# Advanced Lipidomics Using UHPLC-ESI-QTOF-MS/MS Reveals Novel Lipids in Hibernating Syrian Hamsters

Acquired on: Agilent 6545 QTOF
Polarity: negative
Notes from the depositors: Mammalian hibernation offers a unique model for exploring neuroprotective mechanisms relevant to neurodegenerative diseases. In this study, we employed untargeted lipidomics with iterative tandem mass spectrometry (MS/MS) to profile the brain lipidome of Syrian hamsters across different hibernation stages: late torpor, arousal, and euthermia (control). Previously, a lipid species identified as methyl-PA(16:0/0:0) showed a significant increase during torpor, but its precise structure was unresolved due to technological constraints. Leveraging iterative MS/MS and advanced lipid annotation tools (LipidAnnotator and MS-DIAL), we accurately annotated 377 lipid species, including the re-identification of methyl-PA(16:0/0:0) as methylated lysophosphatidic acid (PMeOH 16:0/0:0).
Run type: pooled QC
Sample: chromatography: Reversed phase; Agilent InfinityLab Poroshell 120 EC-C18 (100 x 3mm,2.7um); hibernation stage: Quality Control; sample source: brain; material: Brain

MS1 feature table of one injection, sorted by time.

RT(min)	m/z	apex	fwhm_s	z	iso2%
3.56	565.286	7.9e2	4	-	-
3.57	435.287	4.1e3	2	1	-
3.57	507.353	1.0e3	6	1	27
3.58	465.307	5.2e3	31	-	-
3.58	439.305	1.8e3	3	-	-
3.58	556.340	1.2e3	4	1	-
3.59	468.281	1.1e3	5	-	-
3.61	373.307	1.8e3	4	1	-
3.63	588.327	2.1e3	3	1	-
3.64	670.330	1.4e3	4	1	-
3.64	397.294	1.2e3	3	-	-
3.68	375.291	2.1e3	4	1	-
3.68	391.261	1.3e3	3	1	55
3.68	449.286	1.0e3	4	1	-
3.72	593.019	1.5e3	23	-	-
3.73	169.981	9.4e2	8	-	-
3.73	188.959	9.3e2	19	-	-
3.75	399.321	1.3e3	4	-	-
3.77	154.947	1.0e3	35	-	-
3.77	185.944	9.2e2	19	-	-
3.77	170.968	8.0e2	17	-	-
3.78	180.940	1.0e3	18	-	-
3.80	200.892	1.1e3	36	-	-
3.81	172.998	7.9e2	24	-	-
3.83	1006.009	1.3e3	22	-	-
3.83	116.972	1.1e3	21	-	-
3.83	383.295	1.2e3	4	-	-
3.84	160.934	9.2e2	23	-	-
3.85	146.966	2.4e3	24	-	-
3.85	176.949	1.0e3	25	-	-
3.85	102.974	8.8e2	17	-	-
3.86	518.298	8.4e2	16	-	-
3.87	515.352	9.5e2	3	-	-
3.88	628.320	2.9e3	4	1	-
3.88	519.292	1.2e3	14	-	-
3.88	546.317	5.2e3	3	1	-
3.88	710.323	1.6e3	4	1	-
3.88	792.327	1.1e3	4	1	-
3.91	441.321	1.8e3	7	-	-
3.91	157.122	1.4e3	4	-	-
3.91	169.983	8.7e2	29	-	-
3.92	242.175	2.9e3	4	-	-
3.93	321.279	1.6e3	5	-	-
3.93	270.251	1.3e3	4	-	-
3.93	363.290	1.6e3	2	-	-
3.93	437.286	8.6e2	3	-	-
3.95	469.302	1.2e3	9	-	-
3.96	627.556	6.1e3	3	1	9
3.97	703.573	4.3e3	5	1	-
3.97	495.334	9.3e2	5	1	-
3.97	419.239	8.6e2	11	-	-
3.97	505.228	8.3e2	4	1	-
3.98	611.276	6.2e3	5	1	9
3.98	691.553	6.0e3	5	1	21
3.98	753.523	5.2e3	3	1	11
3.98	1204.265	3.8e3	4	1	10
3.98	689.557	3.6e3	5	1	-
3.98	368.241	3.1e3	5	1	-
3.98	349.273	2.4e3	5	1	-
3.98	421.298	2.4e3	5	1	54
3.98	405.260	1.8e3	4	1	-
3.98	917.528	1.5e3	4	1	-
3.98	651.268	1.2e3	6	1	56
3.98	875.519	1.1e3	3	1	-
3.98	959.516	1.0e3	3	1	-
3.98	423.225	9.4e2	4	-	-
3.98	1041.519	9.0e2	3	1	-
3.98	637.271	8.8e2	5	-	-
3.98	463.244	8.6e2	5	-	-
3.98	1059.777	7.7e2	2	1	-
3.98	379.252	3.2e3	4	1	-
3.98	391.261	3.0e3	5	1	-
3.98	835.526	3.0e3	3	1	16
3.98	509.432	2.9e3	4	1	-
3.98	693.277	2.4e3	6	1	-
3.98	487.261	2.1e3	4	1	34
3.98	569.265	1.7e3	5	1	51
3.98	393.268	1.6e3	5	1	79
3.98	473.265	1.5e3	4	-	-
3.98	341.222	1.3e3	4	1	48
3.98	383.187	1.2e3	5	-	-
3.98	490.329	1.0e3	5	-	-
3.98	622.515	9.6e2	4	1	-
3.98	793.515	9.5e2	3	1	31
3.98	977.773	9.3e2	3	1	51
3.98	390.265	8.8e2	6	-	-
3.98	323.256	8.0e2	4	-	-
3.98	589.210	8.0e2	4	-	-
3.99	407.281	2.3e3	10	1	-
3.99	555.260	1.6e3	36	-	-
3.99	493.339	1.2e3	5	1	-
3.99	541.367	9.7e2	4	-	-
4.00	610.577	3.1e3	3	1	20
4.00	735.267	1.3e3	6	1	-
4.00	817.270	9.6e2	6	-	-
4.01	188.959	8.2e2	42	-	-
4.03	156.942	1.0e3	20	-	-
4.03	311.295	8.6e2	3	-	-
4.04	373.295	6.3e3	3	1	-
4.05	318.280	2.6e3	4	1	-
4.07	517.298	1.2e3	24	-	-
4.09	407.267	3.9e3	2	-	-
4.09	473.286	3.8e3	4	1	-
4.09	555.288	2.6e3	4	1	-
4.09	717.569	1.7e3	4	1	-
4.09	729.589	1.2e3	3	1	-
4.09	394.258	1.1e3	4	-	-
4.09	375.289	9.6e2	4	-	-
4.09	719.293	8.0e2	4	-	-
4.10	491.358	1.9e3	4	1	-
4.10	637.291	1.6e3	4	1	-
4.10	405.271	1.1e3	2	-	-
4.10	715.572	1.0e3	3	1	-
4.10	619.565	8.4e2	3	-	-
4.11	417.277	9.0e2	5	-	-
4.12	412.343	4.0e3	3	1	-
4.13	369.300	1.7e3	40	1	-
4.15	375.267	2.6e3	3	1	34
4.15	433.291	1.1e3	3	-	-
4.15	595.530	1.1e3	4	1	-
4.15	623.561	1.0e3	3	1	-
4.16	265.253	3.3e3	4	1	-
4.16	385.293	1.2e3	4	-	-
4.16	339.290	1.0e3	3	-	-
4.16	304.047	8.1e2	27	-	-
4.17	941.003	5.1e3	208	-	-
4.18	355.285	9.4e2	8	-	-
4.18	667.587	2.6e3	3	1	21
4.18	395.312	2.0e3	6	-	-
4.18	437.273	1.9e3	3	1	24
4.19	403.304	4.2e3	4	1	50
4.19	423.309	2.5e3	4	1	68
4.19	534.356	1.1e3	3	-	-
4.19	450.304	8.8e2	3	-	-
4.19	422.313	7.6e2	3	-	-
4.20	715.973	1.6e3	208	-	-
4.20	402.308	1.0e3	3	-	-
4.21	419.262	1.5e3	4	-	-
4.21	194.081	8.2e2	9	-	-
4.23	355.321	2.2e3	6	1	-
4.23	149.978	1.9e3	19	-	-
4.24	1006.008	1.2e3	6	-	-
4.25	383.315	2.0e3	30	-	-
4.27	236.078	3.5e3	281	1	-
4.28	297.279	4.7e3	7	1	-
4.28	443.337	3.5e3	3	1	-
4.28	101.933	2.7e3	29	-	-
4.28	381.337	2.0e3	6	1	-
4.28	403.264	1.4e3	23	-	-
4.29	385.310	1.2e3	4	-	-
4.30	450.305	1.7e3	6	-	-
4.30	408.284	1.3e3	22	-	-
4.30	427.017	1.3e3	13	-	-
4.30	806.987	9.6e2	208	-	-
4.31	387.025	3.7e3	188	-	-
4.31	451.301	3.6e3	7	1	-
4.31	469.305	3.1e3	11	-	-
4.31	297.152	3.0e3	5	1	-
4.31	593.019	2.8e3	106	-	-
4.31	305.022	2.8e3	188	-	-
4.31	293.177	2.8e3	8	-	-
4.31	422.313	2.1e3	4	-	-
4.31	487.266	1.5e3	6	1	-
4.31	759.560	1.4e3	3	1	-
4.31	551.014	1.1e3	24	-	-
4.31	508.352	1.1e3	8	1	-
4.31	493.351	9.9e2	8	-	-
4.31	364.958	9.0e2	14	-	-
4.31	841.002	8.7e2	6	-	-
4.31	461.272	8.4e2	4	-	-
4.32	424.311	4.5e3	4	-	-
4.32	319.230	4.3e3	4	1	-
4.32	347.010	3.3e3	128	-	-
4.32	511.016	3.2e3	116	1	-
4.32	402.307	3.0e3	4	-	-
4.32	477.288	2.8e3	6	1	-
4.32	469.026	2.7e3	82	1	-
4.32	265.147	2.5e3	5	1	-
4.32	722.599	2.0e3	3	-	-
4.32	715.608	1.8e3	4	1	-
4.32	743.601	1.8e3	3	1	-
4.32	418.213	1.7e3	3	-	-
4.32	763.607	1.5e3	4	1	-
4.32	446.962	1.3e3	5	-	-
4.32	457.226	1.2e3	4	-	-
4.32	611.276	9.7e2	6	-	-
4.32	717.008	9.3e2	34	-	-
4.32	683.582	8.5e2	3	-	-
4.32	471.001	7.8e2	49	-	-
4.32	221.154	7.7e2	4	-	-
4.32	223.019	2.0e3	33	-	-
4.32	182.970	1.9e3	26	-	-
4.32	431.337	1.4e3	5	1	-
4.32	675.021	1.4e3	71	-	-
4.32	183.004	1.4e3	9	-	-
4.32	418.155	1.3e3	5	-	-
4.32	309.172	1.1e3	5	-	-
4.32	306.995	9.5e2	17	-	-
4.32	492.971	9.1e2	6	-	-
4.32	633.012	9.0e2	10	-	-
4.32	441.032	8.7e2	28	-	-
4.32	799.010	8.4e2	82	-	-
4.33	116.928	2.6e3	196	-	-
4.33	337.235	1.4e3	19	-	-
4.33	102.931	8.7e2	21	-	-
4.33	294.180	8.5e2	7	-	-
4.34	1024.041	2.0e3	38	1	-
4.34	580.395	1.3e3	7	1	-
4.35	534.356	1.3e3	5	-	-
4.35	345.014	1.2e3	42	-	-
4.35	132.923	8.7e2	8	-	-
4.36	468.302	6.5e3	48	-	-
4.37	655.587	1.3e3	2	-	-
4.38	401.338	2.6e3	3	1	-
4.39	383.316	1.7e3	22	-	-
4.41	455.278	1.4e3	12	1	-
4.42	468.282	3.7e3	3	-	-
4.42	158.938	1.0e3	26	-	-
4.42	691.553	7.9e2	16	-	-
4.42	170.832	1.8e3	64	-	-
4.46	172.830	1.3e3	39	-	-
4.49	413.328	7.7e2	5	-	-
4.50	116.972	1.5e3	62	-	-
4.50	405.286	8.1e2	24	-	-
4.52	167.975	1.4e3	39	-	-
4.52	156.942	1.4e3	17	-	-
4.53	168.835	1.2e3	38	-	-
4.54	429.013	1.8e3	127	-	-
4.55	431.337	3.5e3	4	1	-
4.55	146.966	2.1e3	40	-	-
4.55	1062.019	1.4e3	4	2	-
4.55	538.412	7.8e2	4	-	-
4.57	469.352	1.1e3	4	1	-
4.58	397.332	3.3e3	60	1	-
4.58	228.938	1.7e3	41	-	-
4.59	543.383	3.0e3	3	1	13
4.59	606.378	1.2e3	4	1	-
4.59	369.336	1.0e3	7	-	-
4.59	169.983	9.9e2	23	-	-
4.62	439.320	1.0e3	33	-	-
4.62	178.944	1.0e3	18	-	-
4.63	352.998	1.0e3	190	-	-
4.66	569.398	1.4e3	4	1	-
4.67	147.004	2.1e3	171	-	-
4.67	349.310	1.6e3	4	-	-
4.67	461.334	1.1e3	38	-	-
4.68	468.281	3.2e3	11	-	-
4.68	551.010	9.7e2	4	-	-
4.68	188.959	8.4e2	6	-	-
4.70	174.827	8.3e2	12	-	-
4.71	387.326	1.6e3	4	1	-
4.72	915.597	1.8e3	3	1	30
4.72	551.020	8.0e2	5	-	-
4.73	917.537	9.0e2	4	-	-
4.73	1039.925	8.3e2	36	-	-
4.74	457.352	8.1e2	4	-	-
4.75	414.358	1.8e3	4	1	-
4.77	901.544	1.2e3	4	1	-
4.77	942.005	1.1e3	169	-	-
4.77	551.011	1.1e3	3	-	-
4.78	361.312	8.3e2	4	-	-
4.78	472.278	7.7e2	78	-	-
4.79	411.347	2.2e3	62	-	-
4.79	393.299	1.1e3	5	-	-
4.82	440.374	2.6e3	4	1	-
4.82	750.483	9.8e2	4	1	-
4.83	158.974	1.2e3	136	-	-
4.83	778.502	9.3e2	6	1	-
4.85	501.316	8.7e2	3	-	-
4.85	518.298	8.7e2	33	-	-
4.86	427.342	3.9e3	4	1	-
4.86	419.311	2.1e3	4	1	-
4.87	412.351	9.0e2	43	-	-
4.87	850.522	1.1e3	14	1	-
4.88	176.949	1.2e3	70	-	-
4.92	916.472	1.7e3	4	2	-
4.92	383.352	2.8e3	11	1	-
4.92	421.305	1.6e3	4	1	40
4.93	865.501	3.9e3	3	1	21
4.94	834.585	7.8e2	6	1	-
4.95	520.351	9.7e2	34	-	-
4.96	1095.023	3.1e3	5	2	-
4.97	1084.032	4.8e3	5	2	-
4.97	1136.024	2.0e3	4	2	-
4.97	1177.023	8.3e2	5	2	-
4.98	471.368	1.3e3	4	1	-
4.99	1178.025	7.7e2	4	-	-
5.00	796.512	8.2e2	4	1	-
5.01	1126.009	1.4e3	5	2	-
5.01	1167.010	1.3e3	4	2	-
5.01	1127.514	7.8e2	5	2	-
5.02	468.282	5.4e3	17	-	-
5.02	1156.019	2.3e3	5	2	-
5.02	1115.019	4.8e3	4	2	-
5.02	780.517	1.0e3	5	1	-
5.02	841.502	9.5e2	4	1	-
5.02	1197.521	8.0e2	4	2	-
5.03	1127.012	1.2e3	4	1	39
5.04	405.285	1.0e3	12	-	-
5.04	1117.019	8.4e2	5	-	-
5.06	551.012	1.0e3	33	-	-
5.07	405.338	3.6e3	4	1	-
5.07	431.335	9.7e2	4	-	-
5.08	607.421	3.1e3	4	1	11
5.08	519.347	2.4e3	37	-	-
5.08	669.603	1.3e3	4	1	-
5.08	641.571	1.1e3	4	1	-
5.08	447.293	7.7e2	4	-	-
5.11	180.975	1.6e3	187	-	-
5.12	169.982	8.4e2	6	-	-
5.13	762.506	9.2e2	12	1	-
5.17	188.960	1.0e3	30	-	-
5.17	834.585	1.0e3	5	1	-
5.17	174.953	8.9e2	18	-	-
5.18	850.580	1.1e3	5	1	-
5.18	426.366	1.1e3	49	-	-
5.19	929.518	7.9e2	4	1	-
5.21	804.518	9.8e2	10	1	-
5.22	865.501	8.4e2	4	-	-
5.22	169.984	7.9e2	23	-	-
5.23	788.523	1.4e3	15	-	-
5.23	517.297	1.3e3	24	-	-
5.23	1064.031	9.2e2	5	2	-
5.24	461.361	7.8e2	4	-	-
5.27	1516.834	1.0e3	4	1	37
5.27	855.503	1.2e3	5	1	-
5.27	791.486	1.1e3	4	1	-
5.28	878.497	3.0e3	8	1	19
5.29	900.478	9.6e2	9	-	-
5.31	497.384	9.5e2	5	1	-
5.33	905.518	1.9e3	4	1	-
5.33	471.279	1.8e3	119	-	-
5.34	764.522	1.7e3	6	1	-
5.34	841.502	1.2e3	4	1	27
5.34	867.517	1.2e3	4	1	-
5.35	938.485	3.0e3	4	2	-
5.36	949.475	1.3e3	5	2	-
5.36	1020.487	9.4e2	4	2	-
5.37	522.277	1.2e3	21	-	-
5.38	715.973	1.9e3	170	-	-
5.38	397.367	8.4e2	21	-	-
5.40	468.282	5.3e3	16	-	-
5.40	1040.983	1.5e3	11	1	-
5.40	172.998	1.1e3	12	-	-
5.40	794.509	9.5e2	4	1	45
5.40	800.935	9.3e2	6	2	-
5.41	571.415	1.9e3	4	1	-
5.41	634.408	1.7e3	3	1	-
5.41	474.430	1.2e3	3	1	-
5.41	657.430	9.7e2	3	1	-
5.41	1000.986	8.8e2	10	-	-
5.41	607.391	7.9e2	4	-	-
5.42	470.277	4.8e3	140	-	-
5.42	767.486	2.6e3	4	1	19
5.42	1542.850	2.3e3	5	1	38
5.42	519.282	1.6e3	15	1	-
5.42	1062.466	1.0e3	10	2	-
5.43	854.497	8.5e2	8	-	-
5.46	660.425	1.5e3	5	1	-
5.46	126.058	9.2e2	10	-	-
5.47	597.430	2.3e3	4	1	-
5.47	881.517	1.6e3	5	1	-
5.47	633.407	8.0e2	4	-	-
5.47	683.446	1.1e3	5	1	-
5.47	1022.467	7.8e2	10	1	-
5.47	981.462	7.7e2	4	-	-
5.48	425.363	3.8e3	47	-	-
5.48	999.983	2.8e3	10	2	-
5.48	817.501	1.7e3	4	1	-
5.49	1010.473	2.9e3	5	2	-
5.49	969.471	2.7e3	6	2	-
5.49	1040.482	1.5e3	10	1	-
5.49	1021.465	1.1e3	9	2	-
5.50	1051.474	1.8e3	7	2	-
5.50	131.034	1.4e3	15	-	-
5.50	743.486	9.0e2	4	-	-
5.50	520.283	8.0e2	12	-	-
5.51	999.482	2.9e3	9	1	16
5.51	521.274	2.9e3	89	-	-
5.51	939.464	9.7e2	5	1	-
5.51	145.050	7.7e2	11	-	-
5.52	376.285	2.1e3	6	1	-
5.52	781.520	8.3e2	8	-	-
5.52	941.003	5.1e3	169	-	-
5.55	820.524	4.6e3	4	1	29
5.56	459.368	1.7e3	4	1	-
5.59	764.522	1.4e3	11	1	-
5.59	551.011	1.0e3	12	-	-
5.61	143.991	2.0e3	34	-	-
5.61	485.384	1.3e3	5	1	-
5.62	228.938	1.5e3	26	-	-
5.63	793.502	2.7e3	5	1	-
5.65	734.913	3.1e3	5	2	-
5.65	775.914	1.0e3	5	2	-
5.66	819.517	1.2e3	5	-	-
5.67	282.954	9.3e2	49	-	-
5.68	442.389	1.0e3	5	-	-
5.68	474.430	7.7e2	4	-	-
5.69	798.529	9.9e2	5	1	-
5.72	185.944	8.6e2	14	-	-
